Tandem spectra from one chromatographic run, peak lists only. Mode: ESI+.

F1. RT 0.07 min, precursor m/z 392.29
149.0362 100
149.9821 5
166.9731 23
278.8868 19

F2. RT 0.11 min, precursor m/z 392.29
148.9943 100
149.9644 6
166.9657 24
278.8865 19

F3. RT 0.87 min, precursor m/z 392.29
148.9599 100
149.9885 5
166.9335 24
260.2769 4
278.9439 19

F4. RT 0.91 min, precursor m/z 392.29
149.0281 100
149.9573 5
166.9549 22
278.9173 19

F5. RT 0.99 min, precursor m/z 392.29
149.0282 100
149.9714 5
166.9756 23
278.8895 20

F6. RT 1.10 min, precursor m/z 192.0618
144.9811 16
149.9386 100
150.9054 56

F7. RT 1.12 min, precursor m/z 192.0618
135.9696 5
145.0204 20
149.9355 79
150.9210 100
154.9692 6

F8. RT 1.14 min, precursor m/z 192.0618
145.0147 12
149.8776 39
150.9456 100
154.9838 6
156.0258 6

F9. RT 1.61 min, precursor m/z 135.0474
63.0738 100
73.0833 33

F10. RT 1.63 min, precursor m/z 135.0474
63.1085 100
73.0643 40
98.2662 4

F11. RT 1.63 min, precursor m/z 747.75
530.2260 28
531.1943 28
531.9475 30
532.8026 76
533.5877 47
534.5123 32
582.2174 21
582.9305 30
583.5191 25
584.2801 34
585.3624 100
586.2140 65
586.9592 48
587.7509 59
630.4960 28
640.6389 22
688.9479 25
689.4703 16
690.2931 16
691.2823 17
692.2134 25
693.1271 29

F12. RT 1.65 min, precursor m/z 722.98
346.9105 27
349.2329 37
450.2237 28
451.3788 45
452.1085 30
453.2959 51
454.1335 39
502.4171 26
503.1653 50
503.9735 37
504.4827 53
505.1486 77
505.6775 53
506.2864 63
507.1656 100
507.8318 54
508.7570 40
509.3707 28
558.0827 29
559.5179 27
560.6773 42
562.1573 41

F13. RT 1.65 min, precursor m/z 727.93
456.3397 45
457.8463 35
459.1055 31
459.8057 82
461.4426 26
462.0217 25
509.1109 25
509.7950 35
510.4880 27
511.0761 39
512.9179 63
514.4899 25
540.5738 36
542.4810 32
544.3253 25
561.2109 30
562.8615 41
564.1033 40
564.9042 62
565.8341 100
566.4781 46
674.1277 27

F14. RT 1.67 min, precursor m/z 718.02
396.3600 39
396.9806 29
444.3265 25
445.4590 54
446.3779 41
447.0443 39
447.6647 66
448.4053 39
449.1181 67
449.8480 35
451.2674 20
497.7769 25
498.8328 51
499.5721 77
500.2604 69
500.8700 86
501.7507 81
502.5018 100
503.2569 100
504.4021 72
505.4385 21
660.8850 24

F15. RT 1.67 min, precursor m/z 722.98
347.3438 30
347.8564 28
349.3682 31
399.1689 35
400.2825 24
451.0228 23
451.8240 61
452.8764 45
453.7810 32
454.4400 27
502.2273 28
503.6065 31
504.2277 32
504.7895 56
505.4886 100
506.3207 43
507.1661 92
508.1166 55
509.0694 31
558.8361 34
560.6438 55
562.0408 45

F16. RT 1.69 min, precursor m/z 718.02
394.7938 24
395.4386 15
396.2433 23
444.1286 21
445.1180 55
446.0564 45
446.8353 60
448.5161 33
449.4994 72
450.4883 26
451.1376 19
496.4319 35
498.5566 37
499.6741 100
500.5153 39
501.4339 84
502.0610 38
502.5834 60
503.3512 74
504.3331 19
504.8757 25
662.7645 18

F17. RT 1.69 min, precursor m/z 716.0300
391.9048 11
394.3751 16
395.2677 17
445.1212 42
446.3731 38
446.9968 48
447.6718 56
448.7086 20
449.3194 13
493.4674 11
494.6748 13
495.2865 12
496.0758 33
497.0827 38
497.9466 49
498.6896 28
499.4928 100
500.2642 62
501.1324 53
501.9139 32
502.5284 18
503.0416 18

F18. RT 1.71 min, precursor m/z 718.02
395.3123 23
397.2759 23
445.0534 76
445.7310 30
446.2766 39
446.8672 47
447.4504 93
448.2607 58
449.0370 87
449.8027 61
450.5299 26
451.3660 27
496.8558 33
498.0849 44
498.9023 71
499.9167 100
500.6107 56
501.2794 98
502.0741 70
502.7684 81
503.5115 51
504.4841 52

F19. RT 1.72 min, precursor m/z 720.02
344.4259 35
393.2498 33
397.4491 29
445.5138 24
446.7707 39
448.0295 43
448.6786 32
449.3094 50
450.0077 59
451.1652 34
451.8879 61
499.2646 29
500.3693 27
500.9772 58
501.8833 91
502.5445 62
503.1598 78
503.9497 91
504.8402 100
505.4342 52
506.0311 65
558.2983 37

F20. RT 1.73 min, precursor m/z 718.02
394.2090 19
395.1674 24
396.6989 17
443.4889 15
444.8861 43
445.7484 32
446.8330 66
447.5182 37
448.1179 38
448.6564 19
449.2645 41
450.0494 43
497.4159 25
498.2329 18
499.1273 47
500.1003 100
501.0035 60
501.8835 83
502.5960 41
503.2049 52
504.0379 42
505.0439 21

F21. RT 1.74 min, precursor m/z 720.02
344.3082 24
394.3254 21
447.0289 43
448.0686 34
448.9227 43
449.4941 20
450.2935 62
451.3068 46
452.0402 24
498.1103 20
498.9295 35
499.5520 22
500.1343 31
500.8358 43
501.9537 98
503.2622 71
504.0924 100
505.0058 64
505.6737 64
556.5743 21
557.5768 28
662.7512 25

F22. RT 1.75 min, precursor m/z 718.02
342.7342 20
443.2083 23
445.0779 32
445.7869 29
446.3207 26
446.8493 55
447.4218 60
448.2470 36
448.9899 54
449.7543 48
496.4719 21
497.8119 40
498.9625 67
499.8087 56
500.3154 44
500.9897 83
501.8403 100
502.5306 44
503.0519 39
503.7688 55
504.5585 40
505.1779 24

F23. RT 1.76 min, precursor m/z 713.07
337.8279 18
339.7100 15
389.4406 8
390.2066 11
391.2242 11
391.8793 12
441.4651 17
442.2276 24
442.9865 100
443.9392 46
445.2158 94
446.0956 24
446.7689 32
491.9498 9
493.4404 19
494.9180 22
495.8439 50
497.2052 41
497.8937 99
498.9675 70
499.8711 26
500.5670 8

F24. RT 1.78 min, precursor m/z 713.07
389.1807 12
389.9030 17
392.2006 12
440.4916 11
441.8984 13
442.8391 89
443.6779 50
444.4969 61
445.3455 100
446.1710 10
446.7600 18
447.3188 18
493.3376 12
494.1236 12
495.0208 19
495.8269 31
496.3953 28
496.9253 21
497.4654 57
498.2064 72
499.0130 20
499.7204 41

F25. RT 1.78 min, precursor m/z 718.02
394.4694 27
395.1022 24
396.9904 23
444.8373 61
445.7923 44
447.3025 100
448.1493 28
448.6595 27
449.4472 84
450.2577 26
451.1288 27
497.8817 66
498.6689 31
499.2944 81
499.9653 80
500.6568 80
501.2917 72
501.8953 71
502.5590 47
503.2200 62
503.9012 38
555.7335 23

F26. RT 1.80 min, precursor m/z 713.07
339.1338 12
390.2850 16
391.9136 16
392.7789 14
441.2960 20
442.3359 63
443.0338 48
444.3369 44
444.9325 100
446.5051 60
447.4185 35
493.7006 13
494.5139 42
495.1400 21
495.9483 54
496.6723 52
497.2289 26
497.8535 69
498.4949 57
499.4044 50
500.1455 33
657.4225 12

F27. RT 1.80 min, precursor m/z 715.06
337.2245 15
391.9918 20
392.9391 14
442.4536 25
443.0431 38
444.3725 68
445.2825 100
445.9733 28
446.7282 85
447.5136 50
448.5090 28
494.7791 17
495.6505 18
496.1699 20
496.7185 21
497.3147 40
497.8725 29
498.4738 48
499.2027 80
500.0428 92
500.9620 69
501.9645 15

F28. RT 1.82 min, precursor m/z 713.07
389.4263 18
390.2722 12
390.9098 12
392.7852 21
439.7367 12
442.4346 63
442.9590 30
445.2500 100
446.4396 25
447.1360 58
489.1268 9
493.3750 12
493.9667 16
495.5155 56
496.4509 53
497.3789 77
498.0825 59
498.7749 51
499.5943 52
500.2252 15
604.8864 7
658.4497 8

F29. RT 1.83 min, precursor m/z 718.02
393.7431 23
395.1997 19
444.1060 17
444.6605 19
445.1826 34
445.9592 57
446.9475 62
447.5355 49
448.2088 34
448.8122 66
449.6970 44
450.6767 23
496.5003 22
498.1389 17
498.7312 41
499.5933 66
500.2031 43
500.7411 42
501.4400 95
502.4018 100
503.2302 70
504.3568 43

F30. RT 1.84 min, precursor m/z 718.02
392.1518 17
395.1302 25
396.4745 17
397.1625 19
444.2604 28
445.0547 33
446.3116 23
447.0551 100
447.9926 46
448.8113 60
449.8481 44
450.7873 23
496.9691 19
497.8842 38
498.7913 36
499.5489 45
500.3506 36
501.1558 87
502.1048 71
502.9998 64
503.7354 27
505.0609 47

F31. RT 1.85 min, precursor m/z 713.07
389.7368 16
392.0359 11
392.7322 12
439.6566 21
440.8918 16
441.7202 23
442.6583 38
443.4893 66
444.3658 65
444.9961 100
445.7308 45
446.3503 16
447.0904 53
494.0186 20
495.2978 32
495.8033 22
496.3278 38
496.9603 43
497.7023 96
498.4518 46
499.1048 42
499.7034 25

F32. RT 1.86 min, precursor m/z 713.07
337.3255 13
390.3721 16
392.1933 16
394.3279 9
440.3488 11
440.9622 12
441.6702 17
442.5371 68
443.3173 47
444.1093 45
444.7618 42
445.4776 64
446.3192 22
446.8633 42
494.3974 22
495.2685 33
495.7962 21
496.3354 24
497.0511 52
497.7909 100
498.9183 37
499.8182 33

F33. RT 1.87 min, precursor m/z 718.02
393.4753 23
394.3253 40
395.1333 20
397.0533 21
444.8945 27
445.5336 52
446.3156 39
447.1092 95
447.7372 43
448.2687 48
448.9109 33
450.2733 32
497.4444 24
498.3586 26
499.1603 70
500.0907 100
500.7823 54
501.3367 57
502.2007 94
502.9654 23
503.7014 57
662.6240 26

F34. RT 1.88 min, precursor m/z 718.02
393.9818 18
396.2299 19
397.8129 17
442.8229 16
444.4869 22
445.4924 52
446.4934 44
447.2311 41
448.1015 37
449.0251 55
497.0131 20
497.9730 31
498.7695 36
499.3236 25
499.8644 50
500.4121 32
501.0358 58
501.5569 36
502.1624 48
502.9706 100
503.7747 25
504.7484 33

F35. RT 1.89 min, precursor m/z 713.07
389.8827 23
392.3625 13
439.9636 7
441.1980 13
441.8517 25
442.3883 18
443.0116 32
444.3280 64
445.1787 100
445.9889 20
446.7646 37
461.1742 7
491.7009 14
492.5275 7
495.1286 11
496.5007 18
497.4247 54
498.3353 41
499.8309 15
500.4790 11
655.3755 7
657.2511 7

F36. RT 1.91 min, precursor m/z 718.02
342.9679 27
393.7443 23
394.3301 15
397.1565 24
445.2167 49
446.3510 30
447.2356 94
448.4356 36
449.1684 40
450.0209 27
450.9311 14
496.0911 18
497.4640 22
498.8189 41
499.6667 49
500.3686 71
501.2896 59
502.0081 100
502.9519 58
503.6005 63
504.7072 41
682.5819 14

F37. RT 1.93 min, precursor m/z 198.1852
68.9936 18
80.9654 100
82.9942 60
93.0797 18
95.0538 27
107.1299 27
111.1190 18
114.0801 17
121.1123 30
127.8593 12
135.0091 19
137.0920 8
138.0943 11
141.0953 9
152.1000 15
154.9165 9
155.9183 43
156.8524 90
157.8669 18
161.0324 33
162.1586 11
163.0291 11

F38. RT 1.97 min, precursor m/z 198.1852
67.0360 8
71.0991 7
79.0337 11
81.0127 62
83.0634 40
93.0715 19
97.0906 34
107.0687 22
111.0777 11
114.1305 7
121.1286 15
123.0790 6
139.1641 15
140.0533 9
142.0667 6
151.9939 13
155.0620 17
156.0046 35
156.8578 100
157.9283 26
161.0524 14
162.9362 15

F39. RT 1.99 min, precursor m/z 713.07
336.8157 7
337.6670 18
388.8230 7
391.4498 11
392.2191 20
439.9348 11
440.6820 7
441.4803 37
442.2754 30
442.9808 42
443.6680 43
444.8669 100
445.7041 39
446.7768 35
447.8837 12
495.3671 42
496.2090 34
497.1794 81
498.0479 60
499.0450 50
500.0827 29
657.5880 9

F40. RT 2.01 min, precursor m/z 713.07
336.7919 15
388.1238 15
393.2034 11
440.0996 18
440.7118 12
441.4782 32
442.2432 32
443.1073 100
444.0156 58
444.7268 89
445.3339 75
446.2865 22
447.0358 21
494.1836 16
495.0052 39
495.5337 18
496.3195 80
497.5580 95
498.3530 50
499.3885 62
500.2221 15
657.6731 12

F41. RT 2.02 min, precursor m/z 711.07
336.9881 10
337.6684 10
388.1517 20
389.7899 14
439.4647 11
440.3562 31
441.1584 41
441.8542 71
442.5000 38
443.0954 100
443.7095 68
444.6523 85
445.3850 36
493.0997 17
494.4862 41
495.1863 14
495.7625 81
496.5410 65
497.3717 12
497.9759 30
498.5752 25
657.0583 10

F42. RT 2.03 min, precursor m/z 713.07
339.6635 15
389.9042 17
390.8157 15
392.1795 17
441.3654 22
442.4619 69
443.2141 52
443.7848 37
444.3895 84
445.2118 100
446.1241 47
446.9474 38
493.0837 14
494.3783 21
495.0348 16
495.7489 47
496.4493 26
497.0952 54
498.0381 88
498.7215 20
499.2563 33
500.0520 36

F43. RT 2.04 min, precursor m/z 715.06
391.9333 15
392.4807 12
393.4044 11
394.2192 12
441.7483 11
443.4163 33
444.1082 20
445.3250 100
446.3923 54
447.1193 49
447.7558 36
449.5010 12
495.3386 18
496.4006 39
497.1491 11
497.8116 49
498.5044 46
499.2332 43
499.7774 34
500.3193 35
500.8760 11
501.4344 22

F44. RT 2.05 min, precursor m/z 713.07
337.1155 13
390.1968 20
392.2216 20
440.4871 20
441.2535 29
442.1245 33
442.7147 46
443.2527 56
443.7729 43
444.2918 43
444.8047 62
445.4312 100
446.5020 24
447.1968 52
493.1938 21
494.3280 30
495.4494 55
496.2651 54
497.3297 92
498.1863 75
498.8889 20
499.5594 50

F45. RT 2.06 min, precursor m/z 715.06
393.4854 17
394.4828 18
442.2459 18
442.9227 41
444.7383 100
445.4591 57
445.9991 30
446.5294 46
447.3533 96
448.2685 18
448.9587 22
495.2360 16
495.9233 19
496.6801 30
497.2188 20
497.8699 63
498.4987 41
499.4509 91
500.2778 57
501.1172 32
501.9500 23
659.9794 14

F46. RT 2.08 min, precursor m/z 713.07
337.7566 17
388.2328 13
390.4633 17
392.1188 17
441.3095 24
441.8136 15
442.5229 75
443.2829 100
444.1820 70
444.8547 88
445.4523 100
446.1023 14
446.6857 28
447.3044 44
492.8030 17
493.6769 24
495.2066 26
496.2058 73
496.9978 27
498.3715 92
499.4202 29
499.9781 48

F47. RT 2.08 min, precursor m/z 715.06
339.1656 21
339.9102 13
392.0200 23
441.4427 14
442.4191 26
443.2342 55
444.0057 44
444.5285 44
445.1689 85
445.7090 45
446.5295 83
447.1928 80
447.8069 36
495.1794 15
495.8140 29
497.4059 40
497.9347 44
498.6930 96
499.5716 100
500.5271 78
501.4691 57
502.3123 14

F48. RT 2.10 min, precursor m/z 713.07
337.8706 15
389.7448 25
391.8561 22
439.8104 18
441.0438 28
441.9072 29
442.4087 28
443.0107 100
443.7341 55
445.3254 89
445.9056 34
446.7021 45
447.4032 35
493.1250 23
494.1111 15
495.2278 72
496.1305 63
497.0150 98
497.8537 95
498.4698 31
499.2580 56
500.1426 43

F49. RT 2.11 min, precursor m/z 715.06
337.6920 10
390.4673 15
392.3876 17
393.1830 11
394.3430 14
442.7562 48
444.2720 36
445.0755 82
445.9811 45
447.1737 83
448.0167 18
448.9961 18
494.7238 12
495.4623 19
496.9137 37
497.9321 100
498.7695 34
499.5621 59
500.4366 56
501.1834 16
501.8816 19
659.5513 12

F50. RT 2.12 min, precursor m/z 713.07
388.7605 9
390.2312 11
390.9030 8
440.3062 10
441.1604 45
441.9827 27
442.7569 84
443.4722 36
444.3874 71
444.9338 75
445.5360 83
446.4322 25
447.1821 30
489.2221 8
494.7164 41
495.4664 28
496.0447 44
497.1454 100
497.8447 56
498.3615 45
499.0971 50
499.9210 72

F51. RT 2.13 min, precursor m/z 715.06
339.3560 18
391.7954 16
392.3641 12
393.4385 11
442.3026 13
443.0612 18
443.9717 42
444.7127 31
445.4345 99
446.6862 67
447.4945 64
448.3311 12
448.8563 16
495.8029 28
496.4871 26
497.0097 33
498.2502 52
498.9196 22
499.7116 100
500.4174 36
501.3051 43
658.7091 14

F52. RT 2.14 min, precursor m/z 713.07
340.1543 16
388.0161 11
392.3226 16
440.3667 17
441.2820 35
441.8747 23
442.8120 87
444.2318 55
444.8315 98
445.4749 82
446.2551 28
447.0975 61
493.0988 12
493.7902 11
494.9885 48
495.8145 49
496.4358 24
497.1434 40
497.8726 100
498.5556 26
499.1198 43
499.8956 45

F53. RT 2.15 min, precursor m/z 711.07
335.1221 11
387.3890 22
389.7738 24
392.0402 12
439.3098 17
440.4312 22
440.9322 28
441.5331 31
442.0740 53
442.8633 100
443.4390 67
443.9904 33
444.5361 57
445.3217 67
492.8760 15
493.4172 18
494.1408 17
494.7587 23
495.5243 87
496.4887 69
497.2766 29
497.9270 56

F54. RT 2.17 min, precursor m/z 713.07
387.9604 13
390.2345 14
391.0831 14
391.8070 10
442.2147 53
442.9904 59
443.6913 35
444.5178 100
445.2383 81
445.8882 26
446.9873 14
490.7523 10
493.0184 10
493.7095 11
494.5187 27
495.5626 68
496.3656 40
497.1738 84
498.1092 63
499.0301 28
499.7554 45
656.5992 13

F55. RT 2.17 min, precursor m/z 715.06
390.0643 18
394.3648 17
442.6799 15
443.1826 21
443.9622 48
445.1927 82
445.9129 21
446.4559 83
447.1717 100
448.1272 30
448.6829 27
449.1894 20
492.3695 21
493.8940 18
494.7385 15
495.6006 14
496.9118 48
497.7193 58
498.5123 41
499.1112 89
499.8588 76
501.1942 24

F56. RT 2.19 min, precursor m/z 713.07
339.0038 9
339.9045 11
389.8429 21
393.4835 9
441.4081 16
442.1945 34
443.0899 52
443.8466 33
445.3133 100
446.2886 14
446.9995 21
492.6991 12
493.6634 15
494.6516 20
495.2302 12
495.7797 30
496.3712 52
497.2638 67
498.0821 98
499.1368 43
500.1213 34
676.4923 7

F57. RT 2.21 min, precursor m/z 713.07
392.3685 34
441.1624 30
441.8896 16
442.7009 32
443.3575 65
444.5374 100
445.3641 79
446.1801 11
446.9335 49
490.7390 12
491.7671 15
493.6673 21
494.3617 16
494.8748 11
495.7230 49
496.5928 17
497.4093 58
498.1515 59
498.9150 22
499.4659 36
500.1780 18
657.4397 20

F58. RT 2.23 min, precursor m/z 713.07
339.6800 14
389.6552 12
390.4541 16
391.9648 14
441.1419 23
442.0059 13
442.8611 73
443.6674 46
444.3628 47
445.0460 49
445.6511 77
446.5027 13
447.0687 46
492.0169 24
493.0282 22
493.8340 9
494.5109 29
495.3200 15
496.0306 40
496.7400 60
497.7691 100
498.4916 34

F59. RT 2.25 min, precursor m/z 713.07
389.0703 17
389.9963 20
391.0363 17
391.9610 27
442.3080 47
442.9884 70
444.4044 90
445.1363 100
446.3472 48
447.2115 46
490.1907 18
492.9154 24
493.4821 20
494.8434 22
495.4623 34
496.0866 68
497.1542 90
498.1407 57
498.8228 32
499.4663 74
604.6364 15
671.1577 14

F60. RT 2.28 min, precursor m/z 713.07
339.8531 14
390.1652 14
441.8728 40
442.8476 100
443.6908 19
444.2277 64
445.2252 73
445.8947 30
446.8783 32
489.0437 13
493.0963 33
494.8453 16
495.3989 15
496.3212 81
497.0687 25
497.7155 79
498.3372 18
499.1620 36
500.0153 75
577.7158 12
671.0920 22
675.6589 13

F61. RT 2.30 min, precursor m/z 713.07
337.4099 19
389.2937 18
390.0403 17
390.7001 17
440.0518 13
442.3040 13
443.1608 37
443.7281 23
444.3069 25
444.8586 35
445.7817 26
446.8098 37
489.9897 12
494.1677 39
495.1568 97
496.1648 74
497.3918 100
498.1322 24
499.1888 60
500.1349 15
573.7535 15
670.9125 15

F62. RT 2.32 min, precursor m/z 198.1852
69.0996 21
79.1128 16
81.0599 46
83.0170 43
93.0360 34
95.1037 25
97.0703 41
107.0475 20
109.1048 10
111.1062 13
114.0905 12
123.0575 15
128.1007 10
137.0576 10
141.1227 17
151.0652 16
152.0890 20
154.1079 10
155.0595 14
155.9870 25
156.8531 100
160.9476 28

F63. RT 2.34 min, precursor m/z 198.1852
71.0429 6
81.0395 27
83.0530 51
97.0762 33
100.0878 18
111.0643 17
114.0868 15
121.0566 21
123.1578 7
135.1043 9
137.0713 20
139.0973 7
141.1522 12
151.0224 13
152.0865 16
154.9527 14
156.0748 35
156.8802 100
161.0670 29
162.0061 11
163.2002 15
170.0553 8

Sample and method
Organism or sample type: Thalassiosira pseudonana
Acquired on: Thermo Scientific LTQ FT Ultra
Extract: 90:10 water:acetonitrile
Method: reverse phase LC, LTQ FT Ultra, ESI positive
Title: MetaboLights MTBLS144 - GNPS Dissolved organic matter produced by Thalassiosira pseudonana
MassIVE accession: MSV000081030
